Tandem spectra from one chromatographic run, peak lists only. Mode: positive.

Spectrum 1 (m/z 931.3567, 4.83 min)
DOMINANT: [420.183]
MAJOR: [421.184]
MINOR: [180.105 269.082 281.081 309.075 326.106 327.107 448.175 466.187]
TRACE: [140.100 310.084 422.183 449.182]

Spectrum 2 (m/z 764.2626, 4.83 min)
DOMINANT: [488.169]
MAJOR: [489.177]
MINOR: [213.120 249.855 299.094 321.229 359.108 367.885 486.144 487.954 490.173 505.152 507.122 510.158 526.158 573.115 584.680 723.344]

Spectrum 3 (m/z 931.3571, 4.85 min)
DOMINANT: [420.183]
MAJOR: [326.104 421.186]
MINOR: [269.081 281.082 309.076 327.108 422.186 448.176]
TRACE: [338.100 449.183 466.191]

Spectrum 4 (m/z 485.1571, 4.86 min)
DOMINANT: [253.097 269.082 326.108 420.189]
MAJOR: [151.157 160.080 201.095 202.110 214.077 232.087 250.095 281.076 327.110 369.077 421.181 435.057 475.991 479.153]

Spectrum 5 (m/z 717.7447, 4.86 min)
DOMINANT: [420.181 540.153]
MAJOR: [326.105 504.135 522.142]
MINOR: [269.085 282.081 309.088 327.112 337.306 421.182 439.385 488.167 489.174 505.130 523.141 524.166 541.155]

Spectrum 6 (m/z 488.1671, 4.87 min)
DOMINANT: [488.169]
MAJOR: [225.091 269.088 327.108]
MINOR: [137.025 165.815 194.047 209.014 215.061 232.086 251.071 253.090 335.051 383.040 400.060 419.429 420.180 421.206]

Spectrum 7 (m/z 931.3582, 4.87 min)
DOMINANT: [420.181]
MAJOR: [326.106 421.182]
MINOR: [269.083 281.083 309.076 338.104 422.190 448.174 449.178 477.223]
TRACE: [112.112 140.109 180.099 327.104 384.834 478.214]

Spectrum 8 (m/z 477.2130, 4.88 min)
DOMINANT: [477.216]
MINOR: [124.115 148.071 180.101 220.983 231.057 254.101 269.086 270.091 281.073 285.078 287.106 301.156 308.096 312.071 327.099 327.156 421.191]

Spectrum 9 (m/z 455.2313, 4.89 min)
DOMINANT: [191.119]
MAJOR: [105.071 148.077 281.164]
MINOR: [106.073 129.827 142.091 149.011 160.078 170.027 192.120 217.095 237.105 238.129 239.132 283.177 356.157 455.237]

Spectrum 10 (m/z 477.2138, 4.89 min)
DOMINANT: [477.217]
MINOR: [168.042 169.047 184.906 193.169 206.078 261.116 291.108 313.979 323.234 324.921 327.154 330.006 351.131 403.691 444.254 457.179 475.314]

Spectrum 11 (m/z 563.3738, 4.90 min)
DOMINANT: [563.377]
MAJOR: [238.108 245.087 561.359]
MINOR: [254.895 281.003 388.030 397.096 400.036 419.168 427.024 436.906 478.186 479.140 495.864 521.144 547.168 560.318]

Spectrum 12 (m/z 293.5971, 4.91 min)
DOMINANT: [269.082]
MAJOR: [95.086 140.971 143.090 151.044 153.084 254.051 256.098 267.041 270.088]
MINOR: [254.133]
TRACE: [176.815]

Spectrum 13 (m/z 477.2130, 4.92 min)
DOMINANT: [477.217]
MINOR: [125.920 145.005 186.139 190.957 210.908 212.089 213.103 251.131 279.144 286.117 302.750 312.760 317.998 328.157 347.214 383.835 468.543]

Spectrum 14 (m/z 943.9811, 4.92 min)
DOMINANT: [477.221 478.218]
MAJOR: [356.194 398.755 494.206 512.213 516.845 571.196 575.027 599.074 652.103 691.876 792.086 806.999 819.013 861.494 887.602 899.321]

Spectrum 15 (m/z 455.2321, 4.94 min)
DOMINANT: [191.119]
MAJOR: [148.077]
MINOR: [105.072 160.077 192.122 238.121 239.130 281.166 356.198 455.233]

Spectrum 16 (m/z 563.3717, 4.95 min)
DOMINANT: [563.375]
MAJOR: [118.082 122.059 128.953 177.042 561.352]
MINOR: [164.911 208.846 259.010 277.056 377.342 380.837 386.122 447.274 478.209 479.208 479.352 545.784]

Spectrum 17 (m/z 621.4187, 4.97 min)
DOMINANT: [621.414]
MINOR: [128.955 149.020 156.063 253.198 324.885 366.831 388.014 396.140 406.137 409.485 426.053 463.112 532.031 545.353 551.239 565.100 608.081]

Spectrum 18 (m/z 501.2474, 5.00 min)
DOMINANT: [213.164 363.206]
MAJOR: [120.098 133.856 148.975 152.105 168.099 179.075 187.143 190.106 198.105 214.188 216.068 286.098 347.034 349.176 352.815 371.206]

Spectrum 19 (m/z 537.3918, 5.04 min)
DOMINANT: [95.004 116.060 264.971 289.206 314.103 319.897 356.015 369.195 373.937 395.333 395.478 413.139 418.020 421.997 437.152 451.351 481.199]
MAJOR: [236.058]

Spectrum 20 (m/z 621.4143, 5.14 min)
DOMINANT: [619.403 621.416]
MAJOR: [299.077 318.091 340.358 451.199 526.208 551.136 614.557 619.278]
MINOR: [312.929 344.856 351.060 410.167 411.143 412.896 495.031 573.130]

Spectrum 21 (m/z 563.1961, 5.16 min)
DOMINANT: [181.962 269.081 326.111 392.162 436.976]
MAJOR: [173.022 194.078 220.011 222.792 269.108 304.860 323.932 327.113 403.223 413.414 420.220 421.196 449.121]

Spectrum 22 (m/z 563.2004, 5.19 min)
DOMINANT: [269.078 326.102 420.190]
MAJOR: [102.131 201.967 213.114 251.071 281.073 282.082 317.917 328.133 337.800 338.086 343.188 421.196 456.342 462.086 480.147]

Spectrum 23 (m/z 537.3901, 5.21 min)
DOMINANT: [537.393]
MAJOR: [135.040 233.156 250.164 256.894 262.020 275.069 276.043 322.039 324.795 352.194 356.890 360.924 371.209 401.208 411.942 434.201 462.817]

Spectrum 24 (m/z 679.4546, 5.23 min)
DOMINANT: [679.459]
TRACE: [175.138 221.090 318.041 372.168 425.179 432.056 437.204 442.213 447.359 447.982 503.047 513.177 571.130 620.313 652.336 661.754 664.999]

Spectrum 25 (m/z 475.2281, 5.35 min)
DOMINANT: [129.995 132.082 172.112 194.114 217.046 238.901 332.869 337.830 366.806 417.312 427.358 441.520]
MAJOR: [288.094 305.124 313.835 465.821]

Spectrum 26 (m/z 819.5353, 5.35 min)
DOMINANT: [537.395]
MAJOR: [538.405]
MINOR: [227.010 240.272 295.225 356.804 360.932 387.149 410.332 437.185 450.776 475.267 536.038 587.822 601.802 610.779 673.681 678.370]

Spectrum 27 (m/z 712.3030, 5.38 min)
DOMINANT: [430.167]
MAJOR: [149.079 151.117 221.117 232.139 259.129 305.113 306.134 308.191 346.362 431.176 446.160 448.172 454.056 490.106 491.120 656.037 674.243]

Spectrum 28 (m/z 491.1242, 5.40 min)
DOMINANT: [491.126]
MINOR: [143.008 155.025 257.040 258.044 259.097 268.024 279.020 301.093 340.111 342.380 364.103 383.175 409.054 409.183 430.164 436.072 476.109]

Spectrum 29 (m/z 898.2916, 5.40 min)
DOMINANT: [491.127]
MAJOR: [492.128 493.125]
MINOR: [494.127]

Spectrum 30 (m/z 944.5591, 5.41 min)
DOMINANT: [537.391]
MAJOR: [282.128 283.127 538.407]
MINOR: [154.176 216.067 226.053 254.126 255.130 256.133 281.082 310.132 380.096 448.517 472.147 474.159 539.398 631.260]

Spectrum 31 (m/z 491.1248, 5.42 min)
DOMINANT: [491.126]
MINOR: [213.103 476.105]
TRACE: [234.053 250.917 259.091 279.039 282.126 326.034 355.039 368.729 375.972 380.070 414.078 417.109 439.017 477.095 479.081]

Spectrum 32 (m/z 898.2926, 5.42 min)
DOMINANT: [491.127]
MAJOR: [492.129 493.126]
MINOR: [494.128]

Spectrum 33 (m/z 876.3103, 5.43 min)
DOMINANT: [282.126]
MAJOR: [254.130 408.182 469.144]
MINOR: [255.132 283.129 310.120 409.179 470.146 471.139]
TRACE: [143.005 352.122]

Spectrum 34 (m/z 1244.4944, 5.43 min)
DOMINANT: [430.162 431.173]
MAJOR: [128.960 338.034 368.698 371.954 373.033 429.825 432.181 433.167 491.114 505.166 511.025 619.035 758.128]
MINOR: [436.062 610.656 669.286]

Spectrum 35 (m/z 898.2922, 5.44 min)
DOMINANT: [491.129]
MAJOR: [492.131 493.125]
MINOR: [494.125]

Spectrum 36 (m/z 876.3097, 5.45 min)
DOMINANT: [254.131 282.125]
MAJOR: [283.127 408.183 469.142]
MINOR: [143.073 185.112 213.100 253.769 255.132 281.173 310.115 352.127 410.328 411.333 411.369 472.159 491.124]

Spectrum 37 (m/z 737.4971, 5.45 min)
DOMINANT: [737.503]
MINOR: [273.168 491.146 541.596 716.030]
TRACE: [117.098 249.107 251.046 252.996 430.098 444.981 484.873 486.803 490.301 493.130 587.007 662.011 693.046]

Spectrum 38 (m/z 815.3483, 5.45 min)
DOMINANT: [408.188]
MAJOR: [205.052 254.133 293.926 343.118 344.332 349.232 351.196 352.146 355.981 409.192 430.166 491.122 493.121 543.121 581.254 610.101 725.992]

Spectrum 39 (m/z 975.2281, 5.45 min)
DOMINANT: [507.102 509.095]
MAJOR: [508.107]
MINOR: [330.922 332.049 352.920 368.064 410.756 460.057 460.911 491.116 491.147 510.106 511.129 589.073 626.068 673.382 975.215]

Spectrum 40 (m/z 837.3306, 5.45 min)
DOMINANT: [430.167 431.175]
MAJOR: [254.127 286.919 369.176 389.180 402.996 437.206 450.248 491.128 492.145 493.117 514.053 515.114 516.873 702.234 719.469 809.360]

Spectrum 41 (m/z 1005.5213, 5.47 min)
DOMINANT: [491.131]
MAJOR: [493.126 537.395]
MINOR: [193.795 316.233 331.708 334.308 383.020 453.874 476.108 490.045 492.125 494.123 538.383 538.413 617.937 664.163 929.297]

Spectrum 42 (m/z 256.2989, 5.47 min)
DOMINANT: [256.301]
MAJOR: [107.081 180.104 197.087 221.052 224.125]
MINOR: [127.060 151.113 151.806]

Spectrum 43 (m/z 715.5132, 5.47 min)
DOMINANT: [491.127]
MAJOR: [117.098 305.117 437.180 437.202 481.653 492.137 493.132 565.134 590.111 689.774 713.475]
MINOR: [175.133 294.893 371.816 438.184 575.696 587.113]

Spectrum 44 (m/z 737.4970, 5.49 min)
DOMINANT: [737.503]
MINOR: [148.957 258.124 259.953 326.070 357.243 369.080 388.928 421.208 435.052 437.205 438.207 453.166 491.133 493.147 614.073 637.965 695.409]

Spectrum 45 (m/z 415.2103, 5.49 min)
DOMINANT: [119.085]
MAJOR: [105.067 154.082]
MINOR: [120.082 121.107 133.067 135.081 184.073 224.894 250.853 255.025 265.093 293.895 336.842 372.184 391.397]
TRACE: [120.838]

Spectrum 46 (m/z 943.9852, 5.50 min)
DOMINANT: [537.396]
MAJOR: [538.399]
MINOR: [128.951 326.998 365.130 373.879 407.784 496.143 499.794 507.301 518.371 538.330 541.409 601.844 630.791 653.186 772.060 913.059]

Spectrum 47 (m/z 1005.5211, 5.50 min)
DOMINANT: [491.125]
MAJOR: [492.132 493.125 537.395]
MINOR: [174.946 231.060 236.058 378.957 432.060 437.788 477.855 494.101 538.408 539.406 749.777 804.598 876.554 943.933]

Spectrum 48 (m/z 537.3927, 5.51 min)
DOMINANT: [537.393]
MAJOR: [135.008 195.072 226.069 273.181 307.029 315.940 318.858 322.025 338.096 342.035 346.696 351.306 369.226 421.098 450.092 455.228 486.017]

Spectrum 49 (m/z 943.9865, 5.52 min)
DOMINANT: [537.395]
MAJOR: [538.410 539.383]
MINOR: [228.981 250.173 304.901 421.241 491.129 493.125 501.100 502.816 539.074 551.758 602.070 697.758 734.861 758.205 859.340]

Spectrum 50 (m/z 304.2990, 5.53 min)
DOMINANT: [159.938 206.999 212.235]
MAJOR: [105.959 213.233 213.256 220.050 290.185]

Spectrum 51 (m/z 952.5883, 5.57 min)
DOMINANT: [437.194 438.202]
MAJOR: [320.933 436.166 439.199]
MINOR: [313.962 326.901 354.971 447.078 537.390 538.515 540.429 629.928 727.719 731.869 802.083 903.170 921.976]

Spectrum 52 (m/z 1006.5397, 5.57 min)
DOMINANT: [491.127 493.128 537.399]
MAJOR: [183.065 280.936 335.015 417.804 440.203 492.141 494.124 701.791 810.277]
MINOR: [158.970 404.867 494.576 565.073 707.746 742.835]

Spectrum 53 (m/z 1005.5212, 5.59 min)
DOMINANT: [327.946 491.122 537.400]
MAJOR: [107.968 321.133 325.165 459.284 474.204 480.082 493.125 494.129 495.116 496.818 515.178 538.395 539.379 558.107 703.084]

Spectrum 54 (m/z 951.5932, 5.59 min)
DOMINANT: [435.167 437.194]
MAJOR: [275.099 299.181 304.134 374.839 394.906 435.202 436.187 437.027 438.200 504.102 537.422 589.754 593.065 674.317 851.163 945.409]

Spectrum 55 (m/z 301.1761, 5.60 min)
DOMINANT: [217.061]
MAJOR: [140.044 140.894 141.073 169.086 172.031 199.025 212.238 238.023]
MINOR: [142.897]

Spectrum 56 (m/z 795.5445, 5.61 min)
DOMINANT: [795.551]
MAJOR: [243.942]
MINOR: [264.835 283.092 310.845 323.155 334.848 363.178 371.966 395.025 418.488 436.245 449.852 490.089 538.402 637.258 673.537 682.321]

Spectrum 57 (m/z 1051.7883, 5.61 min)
DOMINANT: [537.396 538.398]
MINOR: [129.046 264.932 288.905 324.179 325.105 434.165 520.186 539.389 593.913 658.769 677.971 725.670 779.074 796.862 826.974 926.025]

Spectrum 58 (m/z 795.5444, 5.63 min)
DOMINANT: [795.549]
MAJOR: [188.179]
MINOR: [107.964 124.084 132.148 132.992 284.151 311.997 324.161 343.132 537.310 537.388 537.401 538.389 580.280 774.092 791.969 792.843]

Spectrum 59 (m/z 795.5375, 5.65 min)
DOMINANT: [795.541]
MINOR: [133.980 200.118 266.167 283.195 311.132 331.157 343.130 389.242 391.180 417.120 526.892 537.382 540.793 602.088 705.306 784.061 787.891]

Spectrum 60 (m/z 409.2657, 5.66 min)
DOMINANT: [129.073 149.088 201.173 215.102 235.071 260.001 261.190 273.191 318.090]
MAJOR: [107.050 141.170 160.041 352.108 371.155 391.145]

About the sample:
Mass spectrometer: maXis
Sample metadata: run type: standard; material: natural product library compound MLS001142796; method: Bruker maXis qTOF, positive ESI, C18 reversed phase LC-MS/MS
Data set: NIH Natural Products Library
Repository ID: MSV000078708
